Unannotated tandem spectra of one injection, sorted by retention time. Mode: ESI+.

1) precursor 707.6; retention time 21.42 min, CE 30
(65.5, 45); (68.2, 48); (76.9, 57); (141.4, 47); (156.7, 46); (222.9, 100); (301.5, 69); (452.1, 49); (510.6, 56); (589.2, 46)

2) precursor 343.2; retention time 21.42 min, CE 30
(68.1, 48); (77.4, 46); (90.7, 46); (122.9, 48); (175.1, 46); (182.9, 48); (224.5, 47); (224.6, 100); (274.5, 48); (279.2, 48)

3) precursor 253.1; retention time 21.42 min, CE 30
(60.5, 63); (62.9, 69); (68.2, 74); (68.2, 68); (74.1, 62); (74.1, 63); (92.9, 65); (105.5, 62); (158.0, 70); (225.1, 100)

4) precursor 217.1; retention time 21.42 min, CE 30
(68.1, 91); (68.2, 99); (77.4, 100); (77.5, 96); (79.8, 94); (85.5, 93); (107.2, 99); (116.0, 90); (124.8, 96); (164.7, 91)

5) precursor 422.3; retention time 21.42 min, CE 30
(58.9, 53); (63.7, 44); (77.3, 46); (93.1, 45); (99.2, 45); (118.5, 44); (136.6, 54); (199.0, 54); (224.2, 100); (235.7, 49)

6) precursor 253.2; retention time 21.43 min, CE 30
(58.2, 74); (60.5, 67); (68.1, 71); (70.9, 74); (80.7, 72); (88.4, 70); (139.8, 66); (150.2, 73); (225.5, 81); (225.5, 100)

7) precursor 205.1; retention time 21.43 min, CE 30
(63.4, 87); (66.5, 79); (71.6, 81); (77.9, 86); (138.6, 89); (142.8, 92); (158.5, 99); (191.4, 100); (192.5, 83); (198.6, 83)

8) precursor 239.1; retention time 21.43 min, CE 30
(62.5, 58); (65.5, 55); (71.1, 56); (71.3, 57); (94.4, 54); (98.7, 60); (115.6, 59); (150.3, 55); (159.7, 58); (224.8, 100)

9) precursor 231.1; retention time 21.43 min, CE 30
(68.2, 14); (68.2, 17); (68.2, 22); (74.2, 16); (141.0, 14); (148.1, 14); (167.1, 15); (221.3, 100); (224.5, 17); (225.0, 15)

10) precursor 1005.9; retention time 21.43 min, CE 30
(71.0, 38); (71.0, 42); (80.8, 40); (89.7, 41); (98.4, 38); (102.1, 43); (134.6, 37); (159.9, 37); (167.9, 39); (224.8, 100)

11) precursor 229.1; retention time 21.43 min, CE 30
(63.5, 52); (67.4, 54); (68.8, 62); (74.7, 60); (89.8, 55); (98.3, 52); (99.2, 57); (102.1, 53); (224.8, 56); (224.8, 100)

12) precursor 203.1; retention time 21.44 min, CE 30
(63.1, 80); (68.2, 95); (71.2, 78); (84.5, 100); (85.3, 83); (112.2, 82); (132.2, 81); (153.9, 77); (159.2, 77); (200.7, 76)

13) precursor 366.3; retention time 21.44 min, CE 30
(65.5, 46); (71.0, 52); (73.1, 46); (76.0, 49); (81.9, 46); (94.3, 48); (110.5, 48); (134.1, 49); (216.8, 47); (301.5, 100)

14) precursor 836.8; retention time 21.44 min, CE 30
(68.2, 56); (71.0, 52); (71.1, 50); (88.5, 47); (96.3, 50); (222.7, 100); (222.7, 72); (301.5, 48); (301.5, 51); (603.5, 47)

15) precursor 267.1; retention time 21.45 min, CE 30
(68.3, 100); (74.2, 82); (85.6, 75); (93.1, 78); (101.9, 82); (110.6, 75); (112.7, 77); (194.8, 84); (198.9, 76); (228.7, 78)

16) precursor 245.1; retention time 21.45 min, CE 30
(59.0, 84); (63.1, 78); (65.6, 100); (65.6, 86); (68.3, 96); (71.2, 83); (74.1, 78); (77.4, 79); (119.9, 85); (220.7, 79)

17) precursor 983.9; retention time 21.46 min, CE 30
(84.5, 37); (113.1, 40); (115.3, 37); (127.5, 40); (136.5, 36); (137.6, 37); (180.7, 38); (224.9, 100); (585.6, 38); (877.7, 38)

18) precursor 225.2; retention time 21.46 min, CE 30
(62.8, 86); (65.5, 89); (71.0, 89); (74.1, 86); (92.7, 81); (97.2, 91); (127.5, 100); (164.4, 81); (181.8, 88); (195.9, 86)

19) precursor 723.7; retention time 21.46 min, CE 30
(74.0, 35); (77.2, 34); (77.3, 49); (80.7, 38); (101.1, 35); (153.8, 36); (181.8, 37); (219.0, 34); (224.3, 100); (500.1, 42)

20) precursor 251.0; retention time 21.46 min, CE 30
(52.9, 53); (57.2, 43); (63.5, 42); (68.7, 39); (77.1, 40); (102.1, 52); (139.8, 44); (149.1, 40); (171.4, 41); (224.3, 100)

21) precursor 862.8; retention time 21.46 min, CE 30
(63.0, 48); (67.1, 46); (68.2, 43); (68.2, 59); (74.2, 44); (126.1, 42); (173.1, 42); (263.8, 40); (292.0, 43); (301.5, 100)

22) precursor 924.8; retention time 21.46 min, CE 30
(65.5, 39); (65.5, 37); (92.9, 41); (147.9, 44); (172.1, 36); (201.8, 37); (256.8, 38); (301.5, 100); (729.6, 38); (780.3, 40)

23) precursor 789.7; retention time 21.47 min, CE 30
(65.5, 65); (77.3, 71); (84.5, 64); (84.5, 63); (144.7, 63); (194.7, 64); (301.5, 73); (301.5, 100); (311.0, 70); (567.8, 63)

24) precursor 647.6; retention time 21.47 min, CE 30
(61.0, 44); (63.5, 42); (96.6, 36); (207.6, 43); (242.0, 40); (291.1, 36); (301.5, 100); (408.2, 41); (592.8, 36); (613.0, 40)

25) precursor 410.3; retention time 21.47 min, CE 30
(65.6, 27); (71.0, 23); (75.4, 25); (80.2, 25); (93.0, 31); (102.1, 25); (141.9, 23); (222.1, 100); (252.1, 26); (301.5, 27)

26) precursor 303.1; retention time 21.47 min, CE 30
(52.4, 29); (56.7, 31); (102.1, 40); (122.4, 30); (124.3, 38); (198.6, 31); (223.1, 100); (227.1, 32); (294.7, 31); (301.5, 54)

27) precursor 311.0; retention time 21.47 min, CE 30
(59.0, 57); (60.9, 62); (62.9, 57); (70.9, 56); (73.8, 58); (104.5, 55); (126.0, 55); (149.6, 56); (301.5, 100); (303.1, 60)

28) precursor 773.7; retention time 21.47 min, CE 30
(61.0, 38); (79.9, 33); (93.3, 33); (102.1, 33); (258.9, 33); (294.5, 32); (301.5, 100); (333.9, 36); (408.1, 32); (762.1, 32)

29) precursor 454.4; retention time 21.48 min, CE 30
(54.8, 21); (68.7, 19); (74.8, 22); (91.2, 24); (142.0, 21); (157.8, 22); (216.7, 19); (221.5, 21); (221.5, 100); (301.5, 43)

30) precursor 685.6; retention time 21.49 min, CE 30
(63.1, 28); (65.6, 30); (65.6, 27); (66.2, 25); (68.3, 35); (84.8, 26); (93.1, 31); (295.3, 27); (301.5, 100); (475.4, 29)

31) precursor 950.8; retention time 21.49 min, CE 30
(68.2, 27); (68.3, 28); (74.3, 26); (93.0, 28); (102.4, 27); (223.8, 100); (301.5, 31); (382.8, 33); (463.3, 25); (887.3, 27)

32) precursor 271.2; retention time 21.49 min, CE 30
(60.6, 73); (65.3, 72); (65.5, 65); (65.6, 68); (68.1, 87); (74.1, 69); (102.4, 70); (150.4, 66); (225.3, 100); (225.3, 67)

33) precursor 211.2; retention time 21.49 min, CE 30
(55.8, 71); (57.1, 65); (57.3, 66); (60.5, 100); (62.9, 67); (68.1, 74); (73.2, 77); (75.0, 70); (84.3, 66); (100.1, 87)

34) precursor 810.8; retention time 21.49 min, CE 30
(73.8, 51); (153.6, 48); (180.7, 51); (246.5, 50); (301.5, 78); (301.5, 100); (375.1, 53); (408.1, 51); (412.5, 53); (678.3, 52)

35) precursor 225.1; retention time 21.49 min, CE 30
(60.5, 24); (60.6, 29); (63.0, 25); (65.0, 25); (65.6, 26); (68.2, 28); (71.0, 28); (107.5, 28); (133.1, 27); (223.0, 100)

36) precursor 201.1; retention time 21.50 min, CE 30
(53.9, 71); (62.9, 75); (62.9, 65); (65.3, 69); (68.1, 76); (71.0, 100); (74.1, 76); (74.1, 72); (77.3, 63); (87.5, 76)

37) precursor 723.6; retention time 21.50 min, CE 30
(50.6, 38); (63.0, 43); (65.5, 38); (65.6, 43); (96.0, 44); (123.7, 40); (224.8, 100); (244.5, 41); (353.1, 38); (489.6, 39)

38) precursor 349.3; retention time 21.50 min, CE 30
(62.9, 67); (68.1, 58); (77.3, 50); (113.2, 54); (151.4, 58); (225.6, 100); (312.4, 56); (324.8, 52); (336.5, 54); (346.0, 54)

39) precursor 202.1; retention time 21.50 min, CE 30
(65.1, 84); (68.1, 96); (71.1, 87); (77.3, 100); (107.5, 89); (111.1, 81); (148.7, 90); (159.7, 87); (167.2, 82); (173.9, 95)

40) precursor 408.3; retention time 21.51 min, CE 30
(50.7, 34); (53.5, 37); (66.1, 42); (66.1, 41); (74.7, 34); (82.6, 34); (221.9, 100); (221.9, 82); (301.5, 38); (349.6, 38)

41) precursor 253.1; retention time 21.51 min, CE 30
(62.4, 96); (62.4, 100); (62.4, 85); (62.4, 87); (64.9, 90); (65.0, 87); (67.6, 89); (70.5, 87); (76.8, 97); (145.4, 86)

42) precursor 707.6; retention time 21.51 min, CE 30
(67.7, 43); (70.6, 32); (73.5, 42); (73.6, 32); (75.3, 32); (222.9, 100); (242.8, 37); (301.5, 59); (369.1, 36); (460.5, 37)

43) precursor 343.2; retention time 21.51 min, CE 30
(62.4, 56); (67.6, 57); (67.6, 62); (67.6, 57); (87.6, 58); (89.1, 58); (105.9, 60); (193.7, 54); (224.6, 100); (301.5, 83)

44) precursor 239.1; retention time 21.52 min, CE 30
(56.7, 30); (57.3, 29); (58.3, 36); (59.8, 30); (62.8, 51); (62.9, 31); (67.1, 30); (120.4, 33); (225.1, 100); (237.5, 33)

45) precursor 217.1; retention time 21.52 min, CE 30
(62.9, 94); (62.9, 100); (65.4, 81); (68.2, 91); (68.7, 95); (78.3, 83); (91.8, 79); (183.1, 81); (198.9, 79); (210.7, 83)

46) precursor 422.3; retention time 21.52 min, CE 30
(71.0, 46); (71.0, 57); (83.6, 49); (93.1, 57); (130.8, 51); (224.2, 75); (224.2, 100); (239.7, 46); (295.2, 49); (301.5, 51)

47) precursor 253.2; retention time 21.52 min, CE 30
(52.8, 54); (59.4, 55); (62.9, 62); (64.1, 58); (73.7, 52); (74.0, 50); (121.9, 54); (194.7, 51); (224.3, 100); (224.3, 94)

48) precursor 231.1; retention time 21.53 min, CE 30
(63.0, 51); (65.5, 57); (71.1, 48); (77.3, 48); (88.6, 44); (120.4, 46); (198.7, 47); (215.6, 43); (225.6, 100); (230.9, 56)

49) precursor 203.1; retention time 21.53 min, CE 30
(63.0, 81); (65.6, 78); (68.3, 100); (68.3, 90); (71.2, 77); (75.2, 94); (77.4, 81); (77.5, 80); (107.6, 84); (156.7, 86)

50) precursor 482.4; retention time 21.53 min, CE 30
(65.5, 52); (96.0, 47); (97.3, 50); (106.9, 45); (171.8, 51); (199.0, 45); (225.5, 100); (259.2, 47); (334.6, 46); (336.0, 51)

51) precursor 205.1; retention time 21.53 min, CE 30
(54.1, 97); (62.7, 77); (63.0, 79); (65.4, 84); (65.6, 100); (68.3, 85); (71.0, 82); (89.3, 76); (130.1, 77); (179.5, 81)

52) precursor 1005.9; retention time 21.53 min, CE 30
(102.1, 28); (131.1, 28); (142.2, 27); (147.9, 27); (301.5, 100); (640.8, 30); (718.2, 29); (731.8, 34); (771.5, 26); (907.4, 35)

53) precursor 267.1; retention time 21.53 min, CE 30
(65.5, 36); (68.2, 41); (77.4, 39); (91.7, 35); (97.4, 34); (113.4, 37); (149.2, 37); (212.9, 39); (222.4, 100); (222.4, 86)

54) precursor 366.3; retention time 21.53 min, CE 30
(62.9, 25); (63.0, 28); (63.0, 33); (70.9, 25); (106.9, 23); (127.6, 23); (128.2, 29); (222.7, 100); (258.3, 26); (301.5, 34)

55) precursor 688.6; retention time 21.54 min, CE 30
(50.0, 31); (51.1, 39); (58.7, 33); (71.6, 31); (74.9, 33); (78.0, 33); (109.1, 31); (301.5, 100); (427.5, 31); (678.8, 31)

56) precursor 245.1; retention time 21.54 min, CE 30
(50.5, 28); (81.0, 27); (134.6, 28); (165.7, 30); (222.6, 100)

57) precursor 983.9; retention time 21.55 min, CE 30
(91.0, 68); (100.2, 59); (124.8, 58); (152.6, 62); (179.8, 58); (209.9, 62); (232.8, 59); (301.5, 100); (608.0, 69); (910.4, 61)

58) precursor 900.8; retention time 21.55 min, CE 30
(65.5, 45); (68.1, 38); (77.3, 43); (84.6, 43); (154.3, 35); (213.7, 38); (224.3, 100); (352.0, 43); (392.8, 39); (692.0, 35)

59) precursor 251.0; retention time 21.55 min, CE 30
(68.1, 64); (68.1, 77); (71.0, 60); (74.1, 56); (80.6, 61); (84.4, 69); (100.7, 63); (120.6, 56); (225.4, 91); (225.4, 100)

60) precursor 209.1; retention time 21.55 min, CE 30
(53.9, 75); (58.8, 100); (60.0, 65); (61.1, 69); (63.4, 86); (66.1, 79); (66.1, 91); (71.7, 63); (71.7, 83); (77.6, 65)

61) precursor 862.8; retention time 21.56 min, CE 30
(63.0, 24); (68.3, 24); (71.1, 20); (73.2, 19); (101.8, 21); (215.3, 19); (221.9, 100); (298.1, 20); (301.5, 23); (334.8, 23)

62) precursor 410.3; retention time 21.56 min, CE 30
(65.5, 26); (68.3, 25); (77.4, 25); (83.4, 25); (90.6, 25); (102.4, 31); (132.2, 27); (208.5, 25); (301.5, 100); (312.6, 24)

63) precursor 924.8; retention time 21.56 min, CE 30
(65.4, 64); (71.0, 58); (74.1, 58); (96.7, 55); (103.4, 53); (113.3, 58); (301.5, 81); (301.5, 100); (481.2, 56); (717.8, 55)

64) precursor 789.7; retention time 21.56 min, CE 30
(55.8, 71); (65.4, 71); (68.1, 72); (68.1, 81); (81.8, 69); (91.1, 84); (110.3, 73); (301.5, 69); (301.5, 100); (532.8, 63)

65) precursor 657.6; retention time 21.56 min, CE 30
(63.5, 41); (66.0, 40); (149.8, 46); (210.1, 43); (272.5, 39); (301.5, 100); (408.2, 42); (463.4, 40); (516.0, 39); (552.3, 40)

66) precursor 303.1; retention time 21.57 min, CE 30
(62.9, 46); (62.9, 50); (65.5, 50); (68.2, 39); (79.3, 44); (112.2, 42); (147.4, 48); (206.9, 44); (207.4, 50); (301.5, 100)

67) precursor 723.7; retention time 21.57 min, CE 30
(65.4, 28); (71.0, 32); (79.0, 29); (86.1, 29); (96.3, 31); (223.1, 100); (301.5, 36); (333.1, 30); (508.9, 39); (569.8, 32)

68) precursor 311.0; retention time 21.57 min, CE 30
(61.4, 46); (63.6, 44); (65.4, 50); (66.1, 44); (71.8, 43); (74.8, 45); (99.8, 47); (145.4, 45); (223.1, 85); (223.1, 100)

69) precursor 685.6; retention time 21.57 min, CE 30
(65.4, 29); (65.6, 30); (65.6, 33); (68.2, 33); (74.1, 34); (184.3, 29); (258.9, 34); (301.5, 100); (311.9, 32); (629.9, 33)

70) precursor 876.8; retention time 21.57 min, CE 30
(63.1, 26); (68.0, 27); (68.2, 28); (91.1, 26); (95.8, 28); (223.2, 100); (301.5, 51); (307.3, 29); (518.9, 26); (815.3, 27)

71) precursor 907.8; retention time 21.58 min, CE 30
(63.4, 44); (66.0, 45); (68.7, 44); (71.7, 46); (93.6, 46); (125.9, 46); (158.1, 44); (301.5, 100); (301.5, 46); (461.7, 42)

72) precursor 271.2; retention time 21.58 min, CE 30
(63.1, 91); (65.4, 100); (65.6, 81); (77.4, 82); (102.4, 93); (104.6, 81); (105.7, 80); (113.6, 86); (132.2, 90); (179.2, 82)

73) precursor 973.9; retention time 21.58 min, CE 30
(68.1, 51); (68.2, 50); (71.0, 54); (71.1, 52); (77.3, 65); (77.3, 67); (169.4, 50); (175.0, 51); (225.3, 100); (528.9, 51)

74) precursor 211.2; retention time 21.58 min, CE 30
(53.4, 93); (56.6, 94); (63.5, 91); (63.5, 91); (66.1, 100); (66.1, 98); (66.1, 98); (71.6, 100); (89.2, 91); (172.3, 99)

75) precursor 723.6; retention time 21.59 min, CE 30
(53.0, 41); (54.9, 39); (68.3, 46); (68.3, 40); (122.4, 47); (127.9, 39); (141.9, 42); (224.9, 100); (557.7, 39); (679.4, 38)

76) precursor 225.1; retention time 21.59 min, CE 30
(52.2, 28); (52.9, 21); (56.1, 22); (68.2, 27); (73.8, 23); (98.5, 24); (141.2, 25); (148.5, 24); (150.5, 31); (223.0, 100)

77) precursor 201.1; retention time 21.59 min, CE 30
(65.5, 76); (68.2, 79); (71.0, 91); (71.0, 79); (71.1, 77); (77.4, 80); (78.4, 75); (80.8, 71); (88.6, 100); (102.4, 82)

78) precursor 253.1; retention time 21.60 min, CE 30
(62.5, 45); (65.0, 51); (65.3, 48); (67.7, 49); (70.4, 45); (135.7, 53); (139.5, 50); (183.6, 50); (224.8, 100); (247.4, 48)

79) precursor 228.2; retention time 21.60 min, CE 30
(54.7, 80); (57.9, 83); (60.2, 96); (62.5, 90); (65.2, 84); (67.8, 100); (70.6, 92); (194.6, 90); (224.5, 94); (228.2, 84)

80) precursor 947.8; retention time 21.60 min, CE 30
(70.5, 54); (72.0, 64); (73.6, 45); (102.1, 44); (127.1, 47); (151.6, 49); (219.9, 51); (301.5, 92); (301.5, 100); (390.7, 56)

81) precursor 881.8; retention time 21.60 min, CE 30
(62.5, 32); (62.6, 27); (65.1, 34); (70.6, 27); (199.1, 26); (203.7, 27); (205.7, 28); (222.6, 100); (262.5, 26); (456.2, 29)

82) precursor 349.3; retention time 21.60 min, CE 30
(58.5, 32); (60.8, 33); (63.2, 33); (65.8, 34); (68.4, 32); (68.5, 37); (139.7, 32); (221.2, 35); (222.6, 33); (222.6, 100)

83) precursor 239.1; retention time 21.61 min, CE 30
(52.7, 94); (65.6, 85); (80.9, 100); (91.9, 90); (96.1, 83); (112.5, 82); (142.6, 95); (170.4, 86); (183.0, 86); (193.3, 81)

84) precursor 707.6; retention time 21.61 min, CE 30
(59.1, 21); (68.2, 23); (77.4, 23); (113.4, 23); (222.9, 100); (275.4, 23); (301.5, 35); (515.8, 26); (567.9, 24); (659.2, 23)

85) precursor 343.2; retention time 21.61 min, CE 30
(63.6, 68); (74.8, 70); (108.3, 54); (121.2, 53); (222.7, 79); (222.7, 100); (225.1, 66); (286.3, 54); (301.5, 61); (338.9, 60)

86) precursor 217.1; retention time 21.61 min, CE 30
(60.6, 74); (60.6, 82); (65.5, 90); (68.2, 100); (71.1, 77); (73.5, 84); (74.2, 78); (88.6, 91); (113.6, 84); (186.3, 80)

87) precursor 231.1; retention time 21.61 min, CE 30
(61.8, 86); (65.5, 83); (68.2, 84); (68.2, 100); (68.3, 87); (68.3, 89); (77.3, 92); (81.2, 88); (110.0, 84); (114.0, 86)

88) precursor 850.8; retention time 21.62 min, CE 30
(68.3, 21); (74.3, 18); (74.3, 19); (220.7, 100); (220.8, 32); (301.5, 45); (310.3, 19); (374.3, 19); (461.6, 17); (504.5, 21)

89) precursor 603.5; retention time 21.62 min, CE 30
(55.1, 28); (57.1, 26); (67.1, 23); (68.2, 21); (69.1, 26); (72.5, 23); (74.2, 21); (221.8, 100); (301.5, 24); (376.5, 22)

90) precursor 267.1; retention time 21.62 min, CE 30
(65.5, 51); (65.5, 52); (68.2, 55); (68.2, 67); (71.1, 55); (77.4, 50); (77.5, 51); (132.4, 58); (220.2, 53); (225.6, 100)

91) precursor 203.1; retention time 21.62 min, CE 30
(60.6, 69); (63.0, 73); (71.1, 100); (74.2, 67); (80.9, 83); (84.6, 72); (95.2, 65); (115.0, 66); (127.7, 68); (142.7, 67)

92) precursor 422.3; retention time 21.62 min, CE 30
(65.6, 13); (105.0, 12); (164.6, 12); (187.5, 16); (193.0, 13); (219.4, 13); (220.8, 100); (285.9, 12); (301.5, 20); (378.4, 14)

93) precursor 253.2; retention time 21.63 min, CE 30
(53.8, 47); (65.9, 48); (68.8, 47); (96.6, 49); (102.1, 48); (148.4, 48); (152.1, 46); (224.2, 68); (224.2, 100); (228.6, 48)

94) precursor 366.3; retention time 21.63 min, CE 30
(56.7, 26); (62.3, 27); (65.6, 27); (68.2, 26); (77.5, 27); (97.5, 28); (176.7, 29); (222.3, 100); (301.5, 37); (321.8, 28)

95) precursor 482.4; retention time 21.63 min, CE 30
(63.9, 22); (66.0, 21); (66.1, 21); (66.1, 27); (68.8, 28); (68.9, 25); (71.8, 23); (221.3, 46); (221.3, 100); (301.5, 35)

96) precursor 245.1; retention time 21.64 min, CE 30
(65.6, 35); (65.6, 37); (68.4, 35); (77.6, 35); (78.3, 35); (157.6, 38); (188.6, 42); (218.3, 35); (222.6, 75); (222.6, 100)

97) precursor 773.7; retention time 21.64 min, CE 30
(66.1, 31); (89.4, 30); (261.6, 34); (301.5, 100); (399.2, 32); (419.9, 37); (450.5, 31); (519.2, 31); (560.5, 31); (730.5, 33)

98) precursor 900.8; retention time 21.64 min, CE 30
(65.7, 30); (65.7, 26); (68.4, 38); (74.3, 24); (242.1, 23); (301.5, 100); (302.4, 23); (322.2, 24); (399.5, 26); (731.7, 30)

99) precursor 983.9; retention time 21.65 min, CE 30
(71.0, 40); (71.1, 40); (82.1, 39); (88.5, 43); (224.9, 100); (301.5, 44); (339.7, 40); (385.7, 41); (777.8, 38); (946.3, 40)

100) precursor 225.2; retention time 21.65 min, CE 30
(59.8, 98); (63.0, 94); (63.0, 85); (71.1, 95); (74.0, 100); (93.4, 90); (147.1, 83); (156.0, 92); (164.1, 85); (200.2, 89)

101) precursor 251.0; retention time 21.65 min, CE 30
(65.4, 47); (68.1, 55); (68.1, 63); (68.2, 54); (73.9, 48); (74.1, 76); (165.2, 47); (225.3, 60); (225.3, 100); (236.8, 48)

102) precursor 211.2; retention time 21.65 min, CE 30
(61.0, 71); (63.5, 63); (65.9, 59); (66.0, 71); (66.0, 70); (68.7, 100); (68.8, 60); (71.6, 64); (103.3, 75); (115.0, 59)

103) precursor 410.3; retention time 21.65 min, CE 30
(57.7, 31); (63.0, 33); (71.1, 42); (71.1, 31); (76.0, 31); (80.9, 34); (129.2, 33); (301.5, 70); (301.5, 100); (354.8, 32)

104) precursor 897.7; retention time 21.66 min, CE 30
(63.0, 59); (65.4, 65); (68.2, 57); (77.3, 58); (225.6, 84); (225.6, 100); (227.6, 55); (270.7, 60); (570.2, 60); (707.8, 58)

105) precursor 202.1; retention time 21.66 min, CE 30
(55.4, 84); (58.9, 83); (63.5, 90); (68.8, 86); (71.7, 81); (81.5, 81); (83.2, 78); (98.4, 82); (102.1, 82); (139.8, 100)

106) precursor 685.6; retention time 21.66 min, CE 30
(54.2, 24); (68.2, 26); (68.3, 26); (105.1, 26); (222.1, 100); (222.1, 42); (287.2, 24); (301.5, 38); (309.0, 26); (367.9, 25)

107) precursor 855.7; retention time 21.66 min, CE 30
(62.9, 35); (71.1, 39); (74.0, 36); (77.4, 39); (259.9, 36); (301.5, 100); (362.0, 43); (439.5, 41); (516.7, 37); (538.1, 35)

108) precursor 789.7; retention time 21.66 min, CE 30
(61.9, 50); (65.5, 50); (80.9, 47); (102.1, 52); (223.1, 97); (223.1, 100); (301.5, 64); (440.7, 47); (511.7, 62); (540.0, 52)

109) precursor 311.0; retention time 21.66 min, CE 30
(58.9, 30); (59.5, 32); (66.0, 27); (68.8, 29); (71.7, 26); (115.2, 27); (152.0, 26); (182.3, 35); (213.3, 25); (223.1, 100)

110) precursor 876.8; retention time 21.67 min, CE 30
(62.6, 28); (63.2, 26); (99.5, 28); (150.4, 27); (271.7, 27); (301.5, 100); (489.7, 31); (533.9, 26); (569.2, 27); (607.8, 32)

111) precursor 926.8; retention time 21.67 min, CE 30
(65.7, 47); (68.4, 58); (68.6, 48); (146.4, 47); (191.0, 57); (249.2, 48); (301.5, 100); (301.5, 77); (616.5, 48); (619.6, 54)

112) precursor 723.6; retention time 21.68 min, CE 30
(65.6, 45); (68.3, 37); (71.3, 36); (84.8, 34); (93.1, 35); (95.7, 35); (138.4, 34); (156.6, 34); (212.7, 33); (301.5, 100)

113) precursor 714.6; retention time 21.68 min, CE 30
(58.0, 48); (65.5, 53); (65.6, 51); (71.1, 53); (74.1, 47); (223.8, 92); (223.8, 100); (226.0, 50); (581.6, 52); (600.9, 57)

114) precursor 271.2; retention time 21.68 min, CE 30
(57.1, 89); (63.8, 80); (68.2, 90); (71.0, 96); (71.2, 86); (84.9, 83); (102.1, 100); (102.3, 93); (103.1, 81); (262.9, 95)

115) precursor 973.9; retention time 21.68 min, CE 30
(71.1, 26); (92.4, 28); (102.1, 31); (117.0, 26); (253.7, 26); (266.5, 31); (301.5, 100); (312.7, 33); (499.5, 26); (778.1, 28)

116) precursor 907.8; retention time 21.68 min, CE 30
(63.5, 40); (70.5, 33); (111.1, 30); (115.3, 34); (118.4, 30); (158.8, 34); (301.5, 100); (461.1, 35); (528.4, 32); (730.7, 39)

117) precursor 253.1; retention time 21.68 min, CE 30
(63.0, 29); (68.3, 27); (74.2, 27); (77.4, 28); (80.9, 26); (122.6, 25); (162.1, 24); (168.5, 25); (176.6, 25); (223.0, 100)

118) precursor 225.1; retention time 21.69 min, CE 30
(57.8, 18); (63.0, 26); (71.0, 19); (89.1, 20); (91.3, 20); (102.1, 17); (107.7, 18); (161.4, 18); (215.9, 20); (221.7, 100)

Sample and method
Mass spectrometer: Thermo Q Exactive HF-X Orbitrap
Study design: Lipidomics of plasma lipoprotein fractions separated by size exclusion chromatography from transgenic mice carrying human PNPLA3 I148M or wild-type PNPLA3. The aim is to compare triglyceride abundance across VLDL fractions to assess VLDL secretion differences.
Sample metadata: run type: pooled QC; method: reversed phase C30, polarity switching; material: Blood (plasma); sec fraction: QC Pool; chromatography: Reversed phase; Thermo Accucore C30 (150 x 2.1 mm, 2.6 µm)
Title: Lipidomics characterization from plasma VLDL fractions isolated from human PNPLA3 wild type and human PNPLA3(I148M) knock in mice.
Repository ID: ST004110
